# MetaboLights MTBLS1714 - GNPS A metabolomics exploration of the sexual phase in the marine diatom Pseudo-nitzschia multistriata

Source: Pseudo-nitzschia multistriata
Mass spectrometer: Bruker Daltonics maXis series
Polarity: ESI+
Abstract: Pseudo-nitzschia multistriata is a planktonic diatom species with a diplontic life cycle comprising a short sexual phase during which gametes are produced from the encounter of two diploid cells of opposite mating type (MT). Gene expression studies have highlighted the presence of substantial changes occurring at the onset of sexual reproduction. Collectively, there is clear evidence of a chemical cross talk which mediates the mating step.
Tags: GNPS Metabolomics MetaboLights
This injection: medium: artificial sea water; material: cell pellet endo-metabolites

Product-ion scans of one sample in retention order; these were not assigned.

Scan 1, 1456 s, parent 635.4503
strong (>30%): 635.4439
medium (5-30%): 243.1360 430.2847 579.3813 580.3846 605.3971 606.4000
weak (<5%): 228.1123 228.1490 431.2884 577.3651 581.3878 607.4047 620.4193

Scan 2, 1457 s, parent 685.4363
strong (>30%): 685.4361
weak (<5%): 685.7974

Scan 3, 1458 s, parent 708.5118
strong (>30%): 327.0785 551.3283 607.3914 608.3935 663.4528 664.4565
medium (5-30%): 251.0469 328.0813 383.1408 495.2654 552.3312 609.3970 665.4600
weak (<5%): 439.2055

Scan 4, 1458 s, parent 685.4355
strong (>30%): 685.4365
weak (<5%): 685.8021

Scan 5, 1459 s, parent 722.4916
strong (>30%): 685.4371
medium (5-30%): 327.0789 551.3298 607.3937 663.4549
weak (<5%): 251.0476 383.1411 608.3950 664.4592

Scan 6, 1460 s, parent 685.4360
strong (>30%): 685.4368
weak (<5%): 685.8050

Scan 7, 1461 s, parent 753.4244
strong (>30%): 685.4366 686.4407 751.5344
medium (5-30%): 94.0654 495.2933 687.4421

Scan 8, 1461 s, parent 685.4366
strong (>30%): 685.4367
weak (<5%): 685.7970

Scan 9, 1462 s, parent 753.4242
strong (>30%): 685.4363 686.4396 751.5336
medium (5-30%): 94.0654 687.4423
weak (<5%): 495.2926

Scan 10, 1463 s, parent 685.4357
strong (>30%): 685.4357

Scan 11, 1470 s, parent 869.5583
strong (>30%): 487.2494 869.5574
medium (5-30%): 444.2304 445.2382 459.2173 459.2539 460.2231 472.2253 473.2342 474.2388 488.2531 531.2398 532.2423 591.2596

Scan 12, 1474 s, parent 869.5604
strong (>30%): 487.2495 869.5580
medium (5-30%): 444.2313 445.2384 459.2185 459.2538 472.2260 473.2332 474.2408 488.2530 531.2403 532.2453 591.2605 592.2635

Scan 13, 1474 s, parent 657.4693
strong (>30%): 589.4808 590.4849
medium (5-30%): 90.9765 591.4870 655.5618

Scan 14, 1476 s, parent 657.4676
strong (>30%): 589.4803 590.4841
medium (5-30%): 90.9769 591.4849 655.5600

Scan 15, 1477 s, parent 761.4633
strong (>30%): 761.4632
medium (5-30%): 417.2072 431.1858 432.1935 433.2378 434.2431 445.2017 446.2090 447.2176 459.2166 460.2248 461.2317 505.2236
weak (<5%): 418.2141

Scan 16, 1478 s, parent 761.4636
strong (>30%): 761.4642
medium (5-30%): 417.2072 419.2225 431.1871 432.1924 433.2391 434.2437 445.2024 446.2086 447.2167 459.2181 460.2259 461.2326 505.2239

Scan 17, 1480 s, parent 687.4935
strong (>30%): 685.4356
medium (5-30%): 323.1984 341.2085 619.5074 620.5070
weak (<5%): 685.5738

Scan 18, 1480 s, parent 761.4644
strong (>30%): 761.4648
medium (5-30%): 417.2081 431.1874 432.1934 433.2390 434.2438 445.2030 446.2090 447.2174 459.2187 460.2255 461.2330 505.2243
weak (<5%): 462.2366

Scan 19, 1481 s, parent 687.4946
strong (>30%): 685.4359
weak (<5%): 323.1995 619.5040

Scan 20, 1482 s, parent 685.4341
strong (>30%): 685.4360
weak (<5%): 323.1990 619.5049 683.5903

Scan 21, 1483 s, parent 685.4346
strong (>30%): 685.4348
weak (<5%): 683.5920

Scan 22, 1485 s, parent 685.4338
strong (>30%): 685.4348
weak (<5%): 683.5953

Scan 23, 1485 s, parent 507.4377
strong (>30%): 507.4375
medium (5-30%): 505.4575

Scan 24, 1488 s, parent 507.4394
strong (>30%): 507.4390
medium (5-30%): 505.4586

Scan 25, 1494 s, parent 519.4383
strong (>30%): 519.4373
medium (5-30%): 517.3727 517.4601

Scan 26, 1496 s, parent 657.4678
strong (>30%): 589.4801 590.4828
medium (5-30%): 90.9767 591.4872
weak (<5%): 655.5649

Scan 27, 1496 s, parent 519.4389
strong (>30%): 519.4380
medium (5-30%): 517.3708

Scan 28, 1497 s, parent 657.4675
strong (>30%): 589.4810 590.4838
medium (5-30%): 90.9767 591.4859

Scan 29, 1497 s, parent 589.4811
strong (>30%): 589.4801
medium (5-30%): 587.5362
weak (<5%): 587.5020

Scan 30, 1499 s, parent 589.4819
strong (>30%): 589.4804
weak (<5%): 587.5373

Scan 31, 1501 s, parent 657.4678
strong (>30%): 589.4811 590.4842
medium (5-30%): 90.9771 591.4866

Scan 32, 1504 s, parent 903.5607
strong (>30%): 445.2013 459.2160 460.2247 461.2300 903.5601
medium (5-30%): 431.1850 433.2364 434.2439 446.2072 505.2230 519.2383 520.2448 606.2825 886.5577

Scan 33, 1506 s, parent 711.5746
strong (>30%): 711.5731
medium (5-30%): 595.3740 636.4515 637.4550
weak (<5%): 709.6068

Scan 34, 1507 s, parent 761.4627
strong (>30%): 761.4634
medium (5-30%): 417.2067 418.2144 431.1884 432.1915 433.2391 445.2021 446.2101 447.2164 459.2181 460.2250 461.2325 505.2239 701.4423

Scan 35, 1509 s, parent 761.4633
strong (>30%): 761.4645
medium (5-30%): 417.2080 431.1867 432.1924 433.2386 445.2018 446.2089 447.2168 459.2166 460.2252 461.2324 473.2317 701.4412 702.4434

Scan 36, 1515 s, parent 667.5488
strong (>30%): 667.5488
weak (<5%): 665.5286

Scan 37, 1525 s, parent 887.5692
strong (>30%): 887.5679
medium (5-30%): 431.1868 433.2394 434.2439 445.2022 446.2082 447.2180 459.2194 460.2251 461.2332 473.2323 505.2245 533.2555 885.5500

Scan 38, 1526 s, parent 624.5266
strong (>30%): 624.5252
medium (5-30%): 622.0294

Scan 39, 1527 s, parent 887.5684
strong (>30%): 887.5677
medium (5-30%): 431.1863 433.2386 434.2441 445.2023 446.2085 447.2172 459.2178 460.2248 461.2328 462.2367 473.2350 505.2232 533.2539

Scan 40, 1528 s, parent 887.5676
strong (>30%): 887.5665
medium (5-30%): 431.1857 432.1914 433.2374 434.2427 445.2014 446.2075 447.2160 459.2169 460.2237 461.2314 473.2323 505.2226 533.2537

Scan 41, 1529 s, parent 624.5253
strong (>30%): 623.5213 624.5243

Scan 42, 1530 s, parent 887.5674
strong (>30%): 887.5660
medium (5-30%): 431.1860 433.2379 434.2430 445.2016 446.2076 447.2168 459.2173 460.2241 461.2315 473.2329 505.2225 533.2542
weak (<5%): 474.2376

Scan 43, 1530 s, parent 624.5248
strong (>30%): 623.5211 624.5246

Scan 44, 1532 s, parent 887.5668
strong (>30%): 887.5682
medium (5-30%): 431.1867 433.2391 434.2442 445.2025 446.2086 447.2170 459.2180 460.2252 461.2325 462.2368 473.2335 505.2235 533.2546

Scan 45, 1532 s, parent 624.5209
strong (>30%): 624.5259
medium (5-30%): 622.0286

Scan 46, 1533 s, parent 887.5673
strong (>30%): 887.5679
medium (5-30%): 431.1865 433.2386 434.2443 445.2024 446.2086 447.2168 459.2177 460.2247 461.2318 473.2332 505.2235 533.2547 870.5644

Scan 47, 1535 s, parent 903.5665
strong (>30%): 459.2170 460.2257 461.2315 591.2603 903.5631
medium (5-30%): 431.1868 445.2018 519.2393 520.2447 592.2626 606.2837 837.5991 885.5519 886.5587

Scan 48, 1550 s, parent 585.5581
strong (>30%): 585.5579
medium (5-30%): 583.5439

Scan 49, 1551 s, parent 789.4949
strong (>30%): 789.4958
medium (5-30%): 417.2092 431.1865 431.2200 433.2378 434.2434 445.2032 446.2096 447.2176 459.2190 460.2249 461.2326 505.2227
weak (<5%): 419.2230

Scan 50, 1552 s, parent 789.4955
strong (>30%): 789.4959
medium (5-30%): 431.1868 432.1924 433.2402 445.2033 446.2082 447.2175 459.2180 460.2251 461.2317
weak (<5%): 417.2073 434.2431 473.2336 505.2242

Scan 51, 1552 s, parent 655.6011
strong (>30%): 655.6000
medium (5-30%): 653.5831

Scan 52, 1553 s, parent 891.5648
strong (>30%): 460.2224 461.2261 474.2374 576.2695 577.2720 889.5722
medium (5-30%): 459.2177 475.2394 516.2493 575.2656 612.2572 613.2637 871.5626 891.5631

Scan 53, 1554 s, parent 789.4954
strong (>30%): 789.4948
medium (5-30%): 417.2075 431.1870 432.1921 433.2385 434.2422 445.2019 446.2086 447.2172 459.2183 460.2249 461.2315
weak (<5%): 462.2368 505.2234

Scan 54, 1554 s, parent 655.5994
strong (>30%): 655.6001
medium (5-30%): 653.5842

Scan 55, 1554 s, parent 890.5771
strong (>30%): 459.2186 460.2224 575.2664 576.2692 888.5670
medium (5-30%): 445.2379 461.2282 473.2337 474.2372 488.2530 515.2449 516.2482 577.2722 870.5622

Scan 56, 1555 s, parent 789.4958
strong (>30%): 789.4948
medium (5-30%): 417.2070 431.1864 432.1918 433.2385 445.2021 446.2086 447.2157 459.2175 460.2254 461.2320 462.2355 473.2328 505.2229

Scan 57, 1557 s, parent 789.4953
strong (>30%): 789.4947
medium (5-30%): 417.2073 431.1865 432.1918 433.2379 434.2439 445.2023 446.2092 447.2163 459.2175 460.2259 461.2323 505.2226
weak (<5%): 473.2330

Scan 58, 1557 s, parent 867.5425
strong (>30%): 460.2253 461.2329 533.2554 593.2759 867.5426
medium (5-30%): 431.1866 433.2385 445.2026 446.2089 447.2157 459.2178 462.2354 505.2232 594.2783

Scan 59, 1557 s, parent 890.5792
strong (>30%): 459.2176 460.2216 474.2368 575.2646 576.2678 888.5656
medium (5-30%): 461.2279 473.2326 488.2523 515.2433 516.2466 577.2703 870.5598 887.5599

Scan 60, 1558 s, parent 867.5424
strong (>30%): 460.2244 593.2745 867.5408
medium (5-30%): 433.2382 445.2023 446.2080 447.2152 459.2167 461.2311 505.2229 533.2538 534.2563 592.2665 594.2774

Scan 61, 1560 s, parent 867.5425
strong (>30%): 460.2248 461.2320 533.2546 593.2761 867.5425
medium (5-30%): 431.1864 433.2379 445.2020 446.2086 447.2173 459.2182 505.2240 534.2580 594.2781

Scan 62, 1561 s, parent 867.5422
strong (>30%): 460.2252 593.2764 867.5427
medium (5-30%): 431.1874 433.2388 445.2031 446.2093 447.2159 459.2183 461.2321 505.2238 533.2548 592.2689 594.2797

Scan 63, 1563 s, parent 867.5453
strong (>30%): 460.2243 461.2322 533.2544 593.2746 867.5416
medium (5-30%): 431.1859 433.2390 445.2023 446.2090 447.2160 459.2180 505.2232 534.2570 594.2776

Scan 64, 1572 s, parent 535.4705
strong (>30%): 535.4706
medium (5-30%): 265.9630

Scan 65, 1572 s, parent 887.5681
strong (>30%): 887.5689
medium (5-30%): 431.1869 433.2391 434.2444 445.2019 446.2094 447.2177 459.2187 460.2253 461.2329 473.2338 505.2231 533.2559 885.5539

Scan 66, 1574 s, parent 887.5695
strong (>30%): 887.5679
medium (5-30%): 431.1865 433.2386 434.2432 445.2020 446.2082 447.2164 459.2177 460.2245 461.2325 462.2371 473.2336 505.2236 533.2537

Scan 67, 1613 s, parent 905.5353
strong (>30%): 567.2157 627.2365 905.5343
medium (5-30%): 459.2182 479.1624 480.1681 493.1786 494.1860 495.1934 568.2188 569.2155 626.2295 628.2397 629.2343

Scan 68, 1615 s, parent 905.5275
strong (>30%): 567.2159 627.2370 905.5352
medium (5-30%): 459.2172 479.1621 480.1688 493.1785 494.1844 495.1911 539.1854 568.2188 569.2142 628.2385 629.2345

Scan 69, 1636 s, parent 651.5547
strong (>30%): 651.5535

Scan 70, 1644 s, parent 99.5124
strong (>30%): 72.9371 77.9988 87.0041 88.0041 97.0095
medium (5-30%): 55.9348 57.9347 78.9990 81.9374 82.9963 89.0021 96.0093 97.9999 98.0072

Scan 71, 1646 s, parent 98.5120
strong (>30%): 72.9371 77.9987 87.0041
medium (5-30%): 55.9343 57.9348 68.9932 78.9989 81.9374 82.9966 88.0040 89.0020 96.0097 97.0096
weak (<5%): 86.0063

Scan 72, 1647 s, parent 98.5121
strong (>30%): 72.9369 77.9987 87.0040
medium (5-30%): 55.9343 68.9934 81.9373 82.9966 86.0061 88.0046 96.0094 97.0095
weak (<5%): 57.9347 78.9988 90.9479

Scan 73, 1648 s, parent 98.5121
strong (>30%): 77.9986 82.9964 87.0039
medium (5-30%): 68.9934 72.9370 78.9991 81.9375 86.0065 88.0043 96.0093 97.0097
weak (<5%): 55.9344 96.9996

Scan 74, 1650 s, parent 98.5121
strong (>30%): 77.9986 87.0040
medium (5-30%): 68.9935 72.9370 81.9373 82.9965 88.0043 96.0093
weak (<5%): 55.9344 78.9990 86.0065 96.9999 97.0092

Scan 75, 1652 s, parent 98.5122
strong (>30%): 77.9987 87.0040
medium (5-30%): 55.9344 68.9933 72.9371 81.9374 82.9965 88.0045 96.0094 96.9996
weak (<5%): 78.9988 86.0063 97.0090

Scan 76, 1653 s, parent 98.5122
strong (>30%): 72.9370 77.9987 87.0041
medium (5-30%): 68.9937 81.9374 82.9966 88.0045 96.0093
weak (<5%): 55.9343 78.9992 86.0066 96.9997 97.0096

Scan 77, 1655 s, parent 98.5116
strong (>30%): 72.9371 77.9987 87.0040
medium (5-30%): 55.9343 68.9934 81.9375 82.9965 88.0043 96.0093
weak (<5%): 78.9989 86.0064 96.9997 97.0097

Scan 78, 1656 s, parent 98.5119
strong (>30%): 77.9986 87.0039
medium (5-30%): 68.9936 72.9371 81.9374 82.9964 88.0043 96.0094
weak (<5%): 55.9343 86.0060

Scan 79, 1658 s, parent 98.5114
strong (>30%): 77.9986 87.0039
medium (5-30%): 68.9933 72.9369 81.9373 82.9965 86.0065 88.0044 96.0092 96.9996
weak (<5%): 55.9343 77.0011 78.9989 97.0093
